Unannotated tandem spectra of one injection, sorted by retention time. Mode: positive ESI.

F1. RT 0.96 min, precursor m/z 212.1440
# Main peaks (>25%)
98.0961, 112.1120, 152.1059
# Other peaks (<25%)
70.0655, 110.0926, 110.1034, 124.1177, 131.0599, 134.0956, 135.1025

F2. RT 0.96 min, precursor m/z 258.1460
# Main peaks (>25%)
112.0504, 112.1135
# Other peaks (<25%)
101.0797, 108.0619, 114.0585, 114.0918, 140.0487, 158.0568, 160.1100, 200.0962

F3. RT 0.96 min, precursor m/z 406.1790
# Main peaks (>25%)
244.1563
# Other peaks (<25%)
96.0591, 191.0861, 226.1466, 244.1679, 245.1517, 259.0238, 272.1236, 301.0915, 346.2065

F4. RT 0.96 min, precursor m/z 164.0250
# Main peaks (>25%)
81.0367, 119.0372
# Other peaks (<25%)
81.0270, 92.0275, 96.0575, 107.0620, 120.0197, 120.0484, 121.0520, 122.0367

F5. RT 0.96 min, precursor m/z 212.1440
# Main peaks (>25%)
98.0976, 112.1140
# Other peaks (<25%)
79.0581, 83.0858, 106.0702, 110.0959, 113.1133, 124.1104, 134.0986, 152.1048

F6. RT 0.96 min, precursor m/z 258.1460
# Main peaks (>25%)
96.0580, 112.0505, 112.0570, 112.1096, 112.1195, 114.0880, 140.0459, 158.0547, 160.0759, 164.1087

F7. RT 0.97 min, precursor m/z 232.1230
# Main peaks (>25%)
85.0280, 132.0670, 214.1442
# Other peaks (<25%)
72.0423, 72.0476, 83.0873, 86.0954, 114.0544, 215.1466, 215.1552

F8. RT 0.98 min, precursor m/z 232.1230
# Main peaks (>25%)
132.0634, 132.0705, 214.1456
# Other peaks (<25%)
72.0432, 72.0485, 83.0877, 85.0302, 86.0972, 114.0555, 215.1460

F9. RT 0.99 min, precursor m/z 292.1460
# Main peaks (>25%)
112.1131
# Other peaks (<25%)
103.0596, 128.0559, 141.0682, 147.0505, 176.0197, 189.0085, 232.1039, 233.0560, 244.1568

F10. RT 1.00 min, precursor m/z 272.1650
# Main peaks (>25%)
112.1147, 113.1210, 126.0587, 126.0782
# Other peaks (<25%)
99.0116, 113.9970, 144.0735, 209.1074, 254.0958, 254.1718

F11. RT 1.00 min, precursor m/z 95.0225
# Main peaks (>25%)
77.0381
# Other peaks (<25%)
50.0145, 51.0224, 66.0472, 78.0336

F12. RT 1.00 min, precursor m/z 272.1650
# Main peaks (>25%)
112.1136, 126.0560
# Other peaks (<25%)
84.0434, 92.0512, 116.0712, 120.0661, 124.1180, 126.0641, 142.1333, 144.0653

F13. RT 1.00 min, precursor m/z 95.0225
# Main peaks (>25%)
77.0373, 77.0419
# Other peaks (<25%)
50.0162, 50.0218, 51.0235, 65.0410, 66.0471, 67.0391, 78.0303, 78.0424

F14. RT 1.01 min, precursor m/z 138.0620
# Main peaks (>25%)
77.0402, 91.0574, 92.0510, 94.0667, 95.0722, 108.0815
# Other peaks (<25%)
77.0360, 93.0690, 109.0759, 122.0638

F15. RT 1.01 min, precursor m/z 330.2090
# Main peaks (>25%)
84.0804, 112.1151, 130.0851
# Other peaks (<25%)
100.1117, 113.1123, 130.0942, 136.0659, 142.0838, 142.0949, 172.1319

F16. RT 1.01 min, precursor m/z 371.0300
# Main peaks (>25%)
130.0512, 152.9687, 172.0667, 172.0754, 224.9885
# Other peaks (<25%)
84.0470, 106.9636, 120.0135, 134.9578, 242.0130

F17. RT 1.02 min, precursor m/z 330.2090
# Main peaks (>25%)
84.0820, 112.1137, 130.0843
# Other peaks (<25%)
100.1163, 114.0954, 140.1471, 142.0889, 147.1145, 172.1355, 184.1319

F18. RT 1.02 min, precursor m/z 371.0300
# Main peaks (>25%)
120.0125, 152.9703, 186.0218, 242.0177
# Other peaks (<25%)
78.9670, 124.9741, 134.9552, 172.0687, 199.0762, 224.9856

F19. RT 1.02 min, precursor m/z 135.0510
# Main peaks (>25%)
77.0391, 107.0498
# Other peaks (<25%)
79.0567, 91.0537, 95.0509, 108.0525, 115.0583, 119.0350, 119.0495, 120.0569

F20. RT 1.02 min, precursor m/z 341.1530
# Main peaks (>25%)
70.0640, 70.0696, 76.0486, 76.0554, 84.0567, 102.0673, 102.0742, 116.0805, 130.0527, 140.0813

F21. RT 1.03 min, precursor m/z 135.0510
# Main peaks (>25%)
77.0396, 107.0495, 119.0383
# Other peaks (<25%)
79.0554, 91.0549, 95.0499, 108.0520, 108.0582, 115.0548, 117.0484

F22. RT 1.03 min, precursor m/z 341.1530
# Main peaks (>25%)
70.0663, 76.0507, 102.0661, 114.0569, 141.0820
# Other peaks (<25%)
70.0626, 110.0709, 116.0851, 140.0822, 147.0794

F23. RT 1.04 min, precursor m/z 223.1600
# Main peaks (>25%)
152.1076
# Other peaks (<25%)
70.0658, 112.0865, 112.0925, 112.1145, 120.0834, 125.0680, 164.1430, 164.1519, 195.1477

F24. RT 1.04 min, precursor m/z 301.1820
# Main peaks (>25%)
98.0621, 110.0780, 111.0812, 112.1130, 112.1191, 116.0712, 152.0733, 182.0951, 184.0965
# Other peaks (<25%)
87.0450

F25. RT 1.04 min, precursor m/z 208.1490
# Main peaks (>25%)
109.0750, 109.0840, 190.1232
# Other peaks (<25%)
81.0757, 83.0632, 120.0179, 172.1071, 172.1135, 172.1202, 188.1109

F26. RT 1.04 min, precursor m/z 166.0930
# Main peaks (>25%)
122.0965
# Other peaks (<25%)
92.0512, 95.0619, 106.0705, 107.0720, 108.0810, 108.0885, 120.0795, 120.0872, 121.0869

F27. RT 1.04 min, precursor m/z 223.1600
# Main peaks (>25%)
152.1080
# Other peaks (<25%)
83.0616, 107.0603, 112.0883, 112.1107, 124.0851, 125.0712, 164.1457, 195.1481, 206.1654

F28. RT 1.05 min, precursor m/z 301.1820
# Main peaks (>25%)
87.0470, 98.0602, 112.1125, 116.0729, 184.0951, 198.1509
# Other peaks (<25%)
111.0801, 152.0684, 182.0949, 200.1036

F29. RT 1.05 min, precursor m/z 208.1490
# Main peaks (>25%)
109.0717, 109.0794, 172.1126, 190.1205, 190.1301
# Other peaks (<25%)
81.0459, 97.0788, 134.1030, 165.1382, 180.1158

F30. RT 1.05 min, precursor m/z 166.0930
# Main peaks (>25%)
107.0745, 108.0812, 120.0820, 121.0884, 122.0924, 122.1001
# Other peaks (<25%)
106.0661, 120.0736, 121.0980, 166.0901

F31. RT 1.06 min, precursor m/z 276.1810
# Main peaks (>25%)
146.0988, 150.1041, 206.1657, 218.1637, 247.1966
# Other peaks (<25%)
109.0794, 118.0517, 134.0607, 138.1024, 248.1989

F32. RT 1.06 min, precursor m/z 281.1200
# Main peaks (>25%)
134.0601, 235.1438
# Other peaks (<25%)
112.1105, 142.0989, 147.0445, 149.0227, 166.1242, 176.0762, 204.1022, 236.1480

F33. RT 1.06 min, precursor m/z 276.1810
# Main peaks (>25%)
138.1040, 150.1023, 206.1665, 218.1603, 218.1695, 247.1955
# Other peaks (<25%)
82.0671, 146.0965, 165.1017, 248.1939

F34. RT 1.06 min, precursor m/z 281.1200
# Main peaks (>25%)
134.0607, 235.1447
# Other peaks (<25%)
60.0812, 105.0710, 133.0654, 135.0616, 142.0997, 144.0811, 176.0683, 236.1452

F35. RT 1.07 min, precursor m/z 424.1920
# Main peaks (>25%)
244.1557, 293.1505, 406.2068
# Other peaks (<25%)
119.0652, 226.1421, 245.1537, 245.1662, 310.1753, 407.2072, 407.2242

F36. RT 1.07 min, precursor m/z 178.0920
# Main peaks (>25%)
80.0510, 132.0832, 145.0847, 145.0934, 160.1106, 160.1196
# Other peaks (<25%)
81.0707, 118.0657, 121.0877, 135.1107

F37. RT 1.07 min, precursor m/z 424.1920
# Main peaks (>25%)
244.1562, 406.2070
# Other peaks (<25%)
96.0493, 112.1105, 226.1451, 245.1632, 293.1521, 310.1798, 406.2262, 407.2093

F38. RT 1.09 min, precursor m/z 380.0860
# Main peaks (>25%)
100.1139, 116.0163, 144.0101, 144.0207, 148.0449, 216.0322
# Other peaks (<25%)
133.0578, 148.0536, 174.0572, 233.1871

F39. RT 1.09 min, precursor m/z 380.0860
# Main peaks (>25%)
100.1098, 100.1172, 116.0199, 130.0319, 130.0488, 144.0088, 148.0437, 216.0285, 216.0378, 234.0436

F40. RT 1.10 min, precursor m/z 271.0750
# Main peaks (>25%)
109.0628, 109.0719, 112.1220, 126.0689, 133.0822, 170.0606
# Other peaks (<25%)
112.1122, 121.0407, 126.0645, 199.1196

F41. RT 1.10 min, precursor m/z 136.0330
# Main peaks (>25%)
119.0370
# Other peaks (<25%)
67.0607, 92.0230, 92.0305, 108.0793, 120.0360, 120.0839, 120.0891, 121.0847, 121.0934

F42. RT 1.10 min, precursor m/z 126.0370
# Main peaks (>25%)
81.0522, 109.0650
# Other peaks (<25%)
69.0440, 82.0482, 82.0536, 91.0558, 94.0363, 110.0705

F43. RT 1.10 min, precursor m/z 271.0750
# Main peaks (>25%)
109.0619, 109.0700, 170.0561
# Other peaks (<25%)
82.0518, 99.0585, 112.0393, 112.1163, 114.0858, 121.0691, 126.0619

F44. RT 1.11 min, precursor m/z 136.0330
# Main peaks (>25%)
119.0349, 120.0811
# Other peaks (<25%)
65.0181, 67.0291, 92.0216, 92.0286, 93.0462, 94.0382, 108.0500, 134.0944

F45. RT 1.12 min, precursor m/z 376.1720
# Main peaks (>25%)
100.1132, 226.1438, 244.1561
# Other peaks (<25%)
108.0896, 175.1190, 177.0926, 208.1412, 231.0243, 245.1257, 347.1991

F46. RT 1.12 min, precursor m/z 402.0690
# Main peaks (>25%)
273.0554, 357.0767
# Other peaks (<25%)
83.0835, 152.0327, 216.0311, 278.0724, 279.0617, 282.0449, 343.2188, 355.1831

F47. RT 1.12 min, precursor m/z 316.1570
# Main peaks (>25%)
112.1135
# Other peaks (<25%)
97.0830, 100.1118, 100.1171, 116.0576, 125.1005, 133.0604, 153.0229, 153.0292, 153.9794

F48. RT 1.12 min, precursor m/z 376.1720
# Main peaks (>25%)
244.1561
# Other peaks (<25%)
100.1136, 137.0759, 208.1346, 213.0126, 226.1402, 226.1494, 231.0157, 245.1667, 279.0921

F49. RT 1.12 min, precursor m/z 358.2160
# Main peaks (>25%)
112.1157, 114.0897, 157.1526, 175.1120, 175.1214, 200.0924, 259.1447
# Other peaks (<25%)
83.0881, 100.1122, 144.0764

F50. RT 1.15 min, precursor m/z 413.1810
# Main peaks (>25%)
152.0483, 244.1536
# Other peaks (<25%)
100.1192, 135.0751, 176.1129, 237.0467, 245.1593, 370.1511, 371.0447, 395.1426

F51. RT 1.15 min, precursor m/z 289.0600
# Main peaks (>25%)
127.0395, 127.0478
# Other peaks (<25%)
56.0514, 70.0698, 128.0756, 136.0406, 142.0860, 162.1289, 172.1004, 172.1100

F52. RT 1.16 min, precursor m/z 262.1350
# Main peaks (>25%)
244.1549
# Other peaks (<25%)
96.0445, 97.0293, 112.1125, 115.0395, 127.0393, 144.0659, 162.0769, 226.1451, 245.1584

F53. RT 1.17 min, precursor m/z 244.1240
# Main peaks (>25%)
96.0451, 97.0296, 115.0389, 144.0666
# Other peaks (<25%)
83.0851, 112.1135, 126.0567, 127.0403, 162.0785, 226.1455

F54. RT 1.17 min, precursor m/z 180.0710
# Main peaks (>25%)
120.0812, 135.1052
# Other peaks (<25%)
107.0758, 121.0879, 122.0947, 122.1043, 134.0921, 134.1001, 136.1079, 162.0942

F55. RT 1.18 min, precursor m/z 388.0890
# Main peaks (>25%)
100.1166, 127.0392, 141.0930, 208.1436, 259.0706, 259.1090, 343.0976
# Other peaks (<25%)
269.0858, 280.1258, 370.2886

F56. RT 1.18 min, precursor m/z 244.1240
# Main peaks (>25%)
83.0872, 96.0454, 97.0293, 144.0674
# Other peaks (<25%)
69.0362, 84.0436, 112.1116, 115.0377, 127.0397, 226.1434

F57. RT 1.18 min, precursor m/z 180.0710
# Main peaks (>25%)
120.0805, 134.0954, 135.1043
# Other peaks (<25%)
106.0693, 120.0888, 121.0877, 122.0964, 134.1029, 136.1094, 162.0894

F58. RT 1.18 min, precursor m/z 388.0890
# Main peaks (>25%)
100.1113, 127.0384, 259.0746
# Other peaks (<25%)
70.0684, 88.0552, 100.1223, 127.0504, 221.1400, 278.0854, 343.0882

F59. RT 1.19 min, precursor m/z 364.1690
# Main peaks (>25%)
214.1446
# Other peaks (<25%)
100.1115, 132.0644, 148.1193, 215.1489, 232.1540, 232.1646, 346.1831, 346.2005, 347.1836

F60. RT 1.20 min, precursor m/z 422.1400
# Main peaks (>25%)
100.1122, 100.1171, 154.9662, 231.0121, 231.0217
# Other peaks (<25%)
120.0092, 154.9785, 213.0130, 329.0302, 347.0436

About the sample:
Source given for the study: cover crops
Preparation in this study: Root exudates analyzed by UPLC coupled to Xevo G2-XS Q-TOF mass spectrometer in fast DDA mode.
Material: root exudate
Study: CoverCrop RootExudates LCMS/MS DDA
